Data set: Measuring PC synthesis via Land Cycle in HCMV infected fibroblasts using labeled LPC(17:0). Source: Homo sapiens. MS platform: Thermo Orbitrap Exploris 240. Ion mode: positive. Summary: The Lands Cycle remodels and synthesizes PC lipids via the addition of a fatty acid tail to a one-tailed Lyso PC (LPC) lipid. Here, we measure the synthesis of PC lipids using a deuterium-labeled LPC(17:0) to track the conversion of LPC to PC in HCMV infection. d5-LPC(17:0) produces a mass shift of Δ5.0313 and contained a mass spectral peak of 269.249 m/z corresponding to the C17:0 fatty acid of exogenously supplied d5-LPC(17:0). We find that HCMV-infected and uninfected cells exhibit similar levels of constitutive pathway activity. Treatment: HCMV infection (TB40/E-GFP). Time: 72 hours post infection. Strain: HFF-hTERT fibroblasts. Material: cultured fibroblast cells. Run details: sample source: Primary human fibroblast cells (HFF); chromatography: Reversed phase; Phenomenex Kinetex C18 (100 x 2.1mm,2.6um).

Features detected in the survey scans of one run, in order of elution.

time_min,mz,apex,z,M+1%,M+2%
7.15,644.5691,3.1e5,-,-,-
7.15,794.5894,2.7e5,-,-,-
7.15,483.2715,2.3e5,-,-,-
7.16,913.5760,6.6e5,1,65,-
7.16,839.5114,1.7e5,-,-,-
7.16,251.1641,1.5e5,-,-,-
7.18,796.5736,7.7e5,-,-,-
7.18,394.3468,4.3e5,-,-,-
7.18,1336.8532,2.5e5,-,-,-
7.18,568.3631,2.1e5,-,-,-
7.19,554.5503,4.5e5,-,-,-
7.19,804.5497,4.3e5,-,-,-
7.19,1357.8329,3.7e5,-,-,-
7.19,858.6196,2.7e5,-,-,-
7.19,818.7261,1.6e5,-,-,-
7.20,748.4849,7.0e5,-,-,-
7.20,812.5192,3.3e5,-,-,-
7.20,698.6280,2.4e5,-,-,-
7.20,756.5415,2.3e5,-,-,-
7.20,780.6097,2.2e5,-,-,-
7.22,563.5030,6.8e5,1,41,-
7.22,967.6313,6.7e5,-,-,-
7.22,796.5241,6.3e5,-,-,-
7.22,842.6252,5.3e5,-,-,-
7.22,834.5222,5.0e5,-,-,-
7.22,714.5425,4.6e5,-,-,-
7.22,398.3628,4.2e5,-,-,-
7.22,849.5407,4.0e5,-,-,-
7.22,771.5118,3.5e5,-,-,-
7.22,865.5273,3.5e5,-,-,-
7.22,880.6023,2.0e5,-,-,-
7.23,281.0509,9.8e5,-,-,-
7.23,788.5185,8.9e5,-,-,-
7.23,962.6759,4.8e5,1,61,-
7.23,822.5852,4.0e5,-,-,-
7.23,698.5111,3.6e5,-,-,-
7.23,816.5500,2.7e5,-,-,-
7.23,359.0285,2.0e5,-,-,-
7.24,789.5222,7.6e5,-,-,-
7.24,802.5585,7.4e5,-,-,-
